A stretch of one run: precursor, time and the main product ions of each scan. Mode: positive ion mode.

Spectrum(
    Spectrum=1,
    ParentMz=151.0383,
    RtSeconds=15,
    peakList=[
    (81.9513,18),
    (82.0161,21),
    (86.9962,92),
    (101.0279,18),
    (105.0047,100),
    (110.0148,22),
    (118.0384,63),
    (123.0146,22),
    (128.0218,30),
    (146.0341,27)
]
)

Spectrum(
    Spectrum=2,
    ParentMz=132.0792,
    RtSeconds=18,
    peakList=[
    (86.0734,4),
    (87.0576,18),
    (87.0813,6),
    (90.0576,100),
    (91.0588,3),
    (114.0682,6),
    (115.0507,3),
    (132.0794,91)
]
)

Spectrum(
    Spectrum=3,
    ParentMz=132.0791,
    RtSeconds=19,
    peakList=[
    (87.0578,23),
    (87.0826,6),
    (90.0576,100),
    (91.0609,3),
    (114.0693,5),
    (132.0791,92)
]
)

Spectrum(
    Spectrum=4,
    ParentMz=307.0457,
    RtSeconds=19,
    peakList=[
    (116.0772,10),
    (117.0808,7),
    (127.8679,8),
    (130.1003,18),
    (162.1110,7),
    (175.0049,58),
    (175.1192,25),
    (185.9653,17),
    (204.9224,7),
    (307.0457,100)
]
)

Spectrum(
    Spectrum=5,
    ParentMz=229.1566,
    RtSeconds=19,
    peakList=[
    (96.0840,18),
    (97.0893,3),
    (114.0575,8),
    (114.0947,3),
    (116.0735,3),
    (124.0778,7),
    (142.0889,50),
    (143.0929,3),
    (170.0848,3),
    (229.1568,100)
]
)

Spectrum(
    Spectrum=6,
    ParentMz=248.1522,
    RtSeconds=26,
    peakList=[
    (80.0521,4),
    (84.0842,8),
    (85.0313,100),
    (96.0459,4),
    (118.0863,9),
    (123.0576,60),
    (126.0233,7),
    (138.9703,3),
    (204.0473,4),
    (248.1516,30)
]
)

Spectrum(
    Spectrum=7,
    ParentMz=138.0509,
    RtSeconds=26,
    peakList=[
    (82.0434,28),
    (83.0251,4),
    (92.0272,6),
    (94.0423,32),
    (110.0375,100),
    (111.0407,5),
    (112.0546,6),
    (119.0384,86),
    (128.0478,6),
    (138.0512,27)
]
)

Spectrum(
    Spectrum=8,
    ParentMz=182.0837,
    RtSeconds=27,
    peakList=[
    (91.0564,100),
    (95.0531,25),
    (105.0486,10),
    (119.0500,15),
    (123.0577,37),
    (125.0017,14),
    (136.0800,19),
    (150.0585,19),
    (165.0620,9),
    (168.0661,13)
]
)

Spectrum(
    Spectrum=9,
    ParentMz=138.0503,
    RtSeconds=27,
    peakList=[
    (79.0238,4),
    (82.0421,19),
    (92.0253,6),
    (94.0419,30),
    (95.0261,2),
    (110.0369,100),
    (111.0364,2),
    (119.0374,50),
    (128.0489,3),
    (138.0508,22)
]
)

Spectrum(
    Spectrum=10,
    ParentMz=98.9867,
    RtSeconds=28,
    peakList=[
    (80.9762,28),
    (89.0305,2),
    (98.9864,100)
]
)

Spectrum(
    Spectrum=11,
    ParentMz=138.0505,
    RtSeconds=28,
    peakList=[
    (79.0232,5),
    (82.0427,25),
    (92.0274,5),
    (93.0097,3),
    (94.0418,32),
    (110.0370,100),
    (111.0402,4),
    (119.0375,84),
    (120.0404,6),
    (138.0504,18)
]
)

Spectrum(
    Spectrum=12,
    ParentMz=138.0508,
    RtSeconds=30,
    peakList=[
    (82.0428,27),
    (83.0254,3),
    (92.0269,8),
    (94.0425,26),
    (110.0371,100),
    (111.0382,4),
    (112.0528,3),
    (119.0372,72),
    (128.0480,3),
    (138.0509,18)
]
)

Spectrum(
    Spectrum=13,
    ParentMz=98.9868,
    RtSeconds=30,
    peakList=[
    (77.7533,6),
    (80.9764,16),
    (98.9867,100)
]
)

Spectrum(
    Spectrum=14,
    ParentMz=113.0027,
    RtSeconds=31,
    peakList=[
    (98.9850,10),
    (113.0029,100)
]
)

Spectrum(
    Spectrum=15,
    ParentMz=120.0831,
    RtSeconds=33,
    peakList=[
    (77.0155,15),
    (78.0460,13),
    (91.0532,6),
    (92.0305,14),
    (93.0745,8),
    (103.0555,100),
    (105.0448,69),
    (120.0827,79)
]
)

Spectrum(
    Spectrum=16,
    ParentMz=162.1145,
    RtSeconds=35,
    peakList=[
    (84.0504,10),
    (85.0307,38),
    (88.9932,8),
    (95.0488,9),
    (102.0944,4),
    (103.0411,60),
    (104.0299,7),
    (107.0887,11),
    (120.9575,7),
    (162.1136,100)
]
)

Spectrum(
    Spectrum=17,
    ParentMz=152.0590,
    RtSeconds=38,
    peakList=[
    (80.0277,14),
    (86.9938,13),
    (105.0061,19),
    (105.0289,17),
    (106.0482,13),
    (110.0371,100),
    (118.0364,17),
    (124.0151,12),
    (135.0307,73),
    (152.0581,50)
]
)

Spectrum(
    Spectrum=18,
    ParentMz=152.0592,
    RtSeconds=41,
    peakList=[
    (83.0167,9),
    (107.0320,9),
    (107.0668,15),
    (109.0348,14),
    (110.0400,13),
    (110.0641,10),
    (135.0312,62),
    (135.0858,11),
    (146.0388,22),
    (152.0574,100)
]
)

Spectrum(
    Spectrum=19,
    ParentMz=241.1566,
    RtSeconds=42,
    peakList=[
    (84.0815,10),
    (103.0298,10),
    (103.0588,15),
    (149.1018,10),
    (188.9273,13),
    (194.1590,10),
    (196.1041,10),
    (212.1097,19),
    (213.1627,9),
    (241.1584,100)
]
)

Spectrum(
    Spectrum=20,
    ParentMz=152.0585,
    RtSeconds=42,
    peakList=[
    (79.0594,21),
    (82.0189,19),
    (82.0409,20),
    (95.0757,24),
    (108.0851,20),
    (109.0546,21),
    (110.0376,34),
    (128.0477,19),
    (135.0328,100),
    (152.0605,89)
]
)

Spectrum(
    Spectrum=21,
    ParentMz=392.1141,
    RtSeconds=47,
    peakList=[
    (76.0237,41),
    (84.0463,41),
    (105.8982,12),
    (116.0149,10),
    (137.0485,100),
    (138.0500,18),
    (142.0351,17),
    (162.0242,30),
    (179.0529,14),
    (308.0897,14)
]
)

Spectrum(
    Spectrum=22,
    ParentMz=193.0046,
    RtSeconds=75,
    peakList=[
    (79.0585,19),
    (84.9629,100),
    (95.0535,15),
    (102.9761,15),
    (118.9556,12),
    (119.0071,14),
    (131.9763,14),
    (135.0457,16),
    (146.0283,13),
    (188.9313,14)
]
)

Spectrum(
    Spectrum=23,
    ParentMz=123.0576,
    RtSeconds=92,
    peakList=[
    (78.0363,10),
    (80.0521,67),
    (96.0463,12),
    (123.0576,100)
]
)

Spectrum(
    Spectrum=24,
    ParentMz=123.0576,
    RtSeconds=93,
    peakList=[
    (78.0366,5),
    (80.0514,57),
    (81.0557,3),
    (96.0480,17),
    (106.0306,5),
    (121.0890,1),
    (123.0576,100)
]
)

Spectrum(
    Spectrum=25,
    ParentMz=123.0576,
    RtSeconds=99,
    peakList=[
    (78.0397,7),
    (80.0521,68),
    (81.0567,2),
    (96.0451,15),
    (123.0579,100)
]
)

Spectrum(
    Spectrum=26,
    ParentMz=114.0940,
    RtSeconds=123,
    peakList=[
    (79.0589,14),
    (86.1001,9),
    (90.9502,8),
    (95.0504,7),
    (96.0122,8),
    (96.0869,9),
    (106.0569,7),
    (108.9613,5),
    (114.0937,100)
]
)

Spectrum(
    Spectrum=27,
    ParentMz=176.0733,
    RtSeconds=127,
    peakList=[
    (82.0425,20),
    (84.9624,38),
    (98.9803,20),
    (102.9738,25),
    (115.0971,27),
    (121.0705,21),
    (128.0535,19),
    (130.0682,100),
    (158.0651,78),
    (176.0751,45)
]
)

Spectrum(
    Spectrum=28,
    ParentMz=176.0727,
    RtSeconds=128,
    peakList=[
    (84.9617,22),
    (92.0638,13),
    (108.9586,10),
    (115.0425,11),
    (130.0669,100),
    (137.0193,10),
    (149.0237,10),
    (158.0649,31),
    (171.0210,11),
    (176.0738,17)
]
)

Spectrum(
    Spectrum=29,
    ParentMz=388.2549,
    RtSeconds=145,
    peakList=[
    (84.0467,34),
    (86.0988,32),
    (89.0655,39),
    (91.0574,35),
    (127.0366,100),
    (184.0756,69),
    (267.1185,31),
    (283.1480,66),
    (342.2191,32),
    (371.2225,81)
]
)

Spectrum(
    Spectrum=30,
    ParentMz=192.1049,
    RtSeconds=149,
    peakList=[
    (80.8698,3),
    (107.0748,10),
    (108.0835,17),
    (117.0630,4),
    (123.1213,3),
    (134.0635,13),
    (149.0847,12),
    (150.0947,28),
    (181.0811,4),
    (192.1043,100)
]
)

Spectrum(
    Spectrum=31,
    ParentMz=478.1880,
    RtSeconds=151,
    peakList=[
    (76.0233,78),
    (83.0645,21),
    (84.0469,100),
    (86.0988,28),
    (99.0834,41),
    (162.0198,23),
    (179.0496,19),
    (184.0751,53),
    (331.1705,24),
    (403.1511,19)
]
)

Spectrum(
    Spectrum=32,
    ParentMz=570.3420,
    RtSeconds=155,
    peakList=[
    (86.0991,42),
    (98.9860,6),
    (104.1092,33),
    (125.0024,47),
    (184.0764,100),
    (185.0787,7),
    (452.2452,3),
    (534.3185,4),
    (552.3367,5),
    (570.3470,10)
]
)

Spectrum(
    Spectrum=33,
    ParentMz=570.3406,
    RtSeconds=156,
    peakList=[
    (86.0988,56),
    (98.9882,5),
    (104.1092,30),
    (105.1117,3),
    (125.0025,45),
    (184.0758,100),
    (185.0791,6),
    (534.3153,3),
    (552.3343,4),
    (570.3456,11)
]
)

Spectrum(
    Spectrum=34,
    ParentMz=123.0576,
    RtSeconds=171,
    peakList=[
    (78.0374,24),
    (79.0561,3),
    (80.0514,65),
    (96.0483,23),
    (123.0582,100)
]
)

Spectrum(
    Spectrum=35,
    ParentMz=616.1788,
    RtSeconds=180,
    peakList=[
    (184.0769,7),
    (483.1298,12),
    (496.1543,11),
    (497.1432,37),
    (498.1500,100),
    (499.1541,26),
    (555.1689,7),
    (557.1644,77),
    (558.1661,26),
    (616.1766,75)
]
)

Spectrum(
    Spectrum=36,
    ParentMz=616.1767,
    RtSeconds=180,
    peakList=[
    (483.1290,13),
    (484.1313,6),
    (496.1533,7),
    (497.1429,40),
    (498.1501,100),
    (499.1526,32),
    (555.1683,5),
    (557.1639,68),
    (558.1666,26),
    (616.1780,65)
]
)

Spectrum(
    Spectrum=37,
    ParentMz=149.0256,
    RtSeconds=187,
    peakList=[
    (93.0370,18),
    (111.0450,14),
    (121.0302,100),
    (122.0366,15),
    (149.0259,90)
]
)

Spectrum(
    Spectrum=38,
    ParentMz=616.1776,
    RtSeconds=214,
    peakList=[
    (86.1001,17),
    (184.0745,9),
    (483.1305,13),
    (484.1358,9),
    (497.1429,38),
    (498.1527,100),
    (499.1528,35),
    (557.1663,88),
    (558.1721,27),
    (616.1774,59)
]
)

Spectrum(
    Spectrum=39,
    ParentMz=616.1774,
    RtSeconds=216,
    peakList=[
    (184.0744,14),
    (317.2088,9),
    (483.1225,17),
    (497.1432,42),
    (498.1479,100),
    (499.1559,28),
    (557.1655,99),
    (558.1653,31),
    (614.1807,8),
    (616.1772,56)
]
)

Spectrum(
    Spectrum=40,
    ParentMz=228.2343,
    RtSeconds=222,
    peakList=[
    (83.0904,9),
    (88.0787,12),
    (91.0569,25),
    (93.0725,15),
    (105.0749,17),
    (118.9445,9),
    (190.8897,16),
    (201.9319,14),
    (209.2015,9),
    (228.2355,100)
]
)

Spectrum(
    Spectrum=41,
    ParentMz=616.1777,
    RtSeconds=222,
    peakList=[
    (184.0764,9),
    (483.1234,21),
    (496.1524,10),
    (497.1430,45),
    (498.1506,100),
    (499.1541,35),
    (557.1633,97),
    (558.1652,32),
    (559.1649,8),
    (616.1771,84)
]
)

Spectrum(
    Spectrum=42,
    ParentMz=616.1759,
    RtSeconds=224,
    peakList=[
    (86.0966,7),
    (184.0724,9),
    (483.1268,15),
    (496.1470,10),
    (497.1382,32),
    (498.1502,100),
    (499.1562,28),
    (557.1625,89),
    (558.1659,27),
    (616.1749,71)
]
)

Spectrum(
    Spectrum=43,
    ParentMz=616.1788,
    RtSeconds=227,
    peakList=[
    (468.1197,5),
    (470.1207,7),
    (483.1291,12),
    (497.1479,35),
    (498.1507,100),
    (499.1539,24),
    (500.1609,16),
    (557.1649,75),
    (558.1687,27),
    (616.1798,72)
]
)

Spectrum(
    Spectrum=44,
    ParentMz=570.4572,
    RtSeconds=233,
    peakList=[
    (81.0696,14),
    (86.1003,45),
    (89.0615,100),
    (90.0636,11),
    (133.0880,41),
    (158.0798,12),
    (177.1176,33),
    (184.0734,34),
    (371.2312,34),
    (570.4572,38)
]
)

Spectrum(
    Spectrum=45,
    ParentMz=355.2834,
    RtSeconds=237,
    peakList=[
    (79.0542,12),
    (95.0505,11),
    (131.0872,12),
    (142.0788,14),
    (167.0890,12),
    (186.0198,14),
    (205.1599,13),
    (251.0999,12),
    (353.1519,11),
    (355.2819,100)
]
)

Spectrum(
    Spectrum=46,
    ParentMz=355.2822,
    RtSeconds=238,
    peakList=[
    (124.0034,10),
    (129.0705,15),
    (135.1174,6),
    (146.1024,9),
    (230.1315,9),
    (271.0783,12),
    (273.2376,11),
    (292.1440,9),
    (355.2840,100)
]
)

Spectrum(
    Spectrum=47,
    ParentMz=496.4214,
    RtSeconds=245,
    peakList=[
    (79.0534,7),
    (86.0993,75),
    (89.0630,16),
    (97.0678,8),
    (98.9874,19),
    (104.1074,28),
    (125.0037,59),
    (184.0749,100),
    (185.0796,14),
    (283.1781,23)
]
)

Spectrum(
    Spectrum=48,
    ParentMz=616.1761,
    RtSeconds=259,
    peakList=[
    (483.1227,12),
    (496.1526,9),
    (497.1433,34),
    (498.1525,100),
    (499.1602,23),
    (500.1581,7),
    (555.1653,8),
    (557.1643,72),
    (558.1676,27),
    (616.1781,72)
]
)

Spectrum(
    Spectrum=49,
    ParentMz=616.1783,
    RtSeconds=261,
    peakList=[
    (483.1270,17),
    (484.1417,9),
    (497.1431,38),
    (498.1497,100),
    (499.1521,32),
    (500.1590,14),
    (557.1640,60),
    (558.1677,29),
    (559.1761,9),
    (616.1730,65)
]
)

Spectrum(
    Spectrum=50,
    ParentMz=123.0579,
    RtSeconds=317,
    peakList=[
    (78.0370,3),
    (79.0444,2),
    (80.0528,45),
    (81.0998,1),
    (96.0443,9),
    (103.0562,2),
    (105.0485,2),
    (106.0340,2),
    (107.0631,2),
    (123.0580,100)
]
)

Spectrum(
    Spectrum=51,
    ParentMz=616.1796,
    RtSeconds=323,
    peakList=[
    (468.1043,15),
    (483.1331,15),
    (484.1287,7),
    (496.1468,8),
    (497.1414,35),
    (498.1530,100),
    (499.1566,18),
    (557.1670,65),
    (558.1707,18),
    (616.1776,66)
]
)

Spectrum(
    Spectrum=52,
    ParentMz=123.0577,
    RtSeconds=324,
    peakList=[
    (78.0375,6),
    (79.0503,2),
    (80.0517,63),
    (83.0630,9),
    (84.0014,2),
    (96.0451,10),
    (106.0317,5),
    (106.0756,2),
    (107.0360,2),
    (123.0567,100)
]
)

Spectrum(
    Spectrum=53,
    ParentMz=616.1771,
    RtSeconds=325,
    peakList=[
    (483.1133,4),
    (496.1532,8),
    (497.1400,40),
    (498.1506,100),
    (499.1529,20),
    (556.1699,5),
    (557.1641,44),
    (558.1686,24),
    (559.1584,6),
    (616.1761,57)
]
)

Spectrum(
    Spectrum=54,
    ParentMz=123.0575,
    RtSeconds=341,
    peakList=[
    (78.0345,4),
    (78.0487,2),
    (80.0530,55),
    (81.0566,3),
    (82.0693,2),
    (83.0630,4),
    (96.0478,11),
    (105.0686,2),
    (109.0688,1),
    (123.0575,100)
]
)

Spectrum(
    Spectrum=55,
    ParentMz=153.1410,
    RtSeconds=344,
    peakList=[
    (83.0657,5),
    (94.0767,8),
    (95.0643,22),
    (108.0801,5),
    (110.0692,7),
    (111.0717,12),
    (133.9755,6),
    (138.1181,5),
    (153.1423,100)
]
)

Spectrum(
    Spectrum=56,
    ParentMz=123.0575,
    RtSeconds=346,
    peakList=[
    (78.0398,7),
    (79.0440,2),
    (80.0522,72),
    (83.0568,3),
    (84.0468,2),
    (96.0450,17),
    (96.0835,2),
    (105.0476,2),
    (107.0634,2),
    (123.0578,100)
]
)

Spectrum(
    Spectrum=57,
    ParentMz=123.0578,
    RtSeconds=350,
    peakList=[
    (78.0365,6),
    (80.0520,69),
    (80.9417,2),
    (83.0667,10),
    (96.0270,4),
    (96.0445,8),
    (106.0352,4),
    (107.0643,3),
    (108.0706,2),
    (123.0580,100)
]
)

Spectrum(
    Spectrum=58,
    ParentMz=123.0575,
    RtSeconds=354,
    peakList=[
    (78.0338,6),
    (79.0556,3),
    (80.0522,65),
    (83.0639,12),
    (95.9376,3),
    (96.0486,18),
    (96.0925,2),
    (108.0651,2),
    (123.0575,100)
]
)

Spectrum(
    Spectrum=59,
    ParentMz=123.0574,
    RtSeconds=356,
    peakList=[
    (78.0369,10),
    (80.0519,96),
    (81.0561,6),
    (83.0650,3),
    (96.0456,2),
    (97.0499,3),
    (105.0717,2),
    (106.0310,8),
    (107.0645,4),
    (123.0588,100)
]
)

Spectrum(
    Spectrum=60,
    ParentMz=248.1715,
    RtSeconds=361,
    peakList=[
    (83.0562,10),
    (107.0632,15),
    (108.0586,7),
    (109.0426,8),
    (123.0592,9),
    (124.0891,100),
    (148.0881,39),
    (149.1270,8),
    (165.1159,17),
    (189.1166,8)
]
)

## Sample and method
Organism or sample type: Mus musculus
MS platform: maXis
Study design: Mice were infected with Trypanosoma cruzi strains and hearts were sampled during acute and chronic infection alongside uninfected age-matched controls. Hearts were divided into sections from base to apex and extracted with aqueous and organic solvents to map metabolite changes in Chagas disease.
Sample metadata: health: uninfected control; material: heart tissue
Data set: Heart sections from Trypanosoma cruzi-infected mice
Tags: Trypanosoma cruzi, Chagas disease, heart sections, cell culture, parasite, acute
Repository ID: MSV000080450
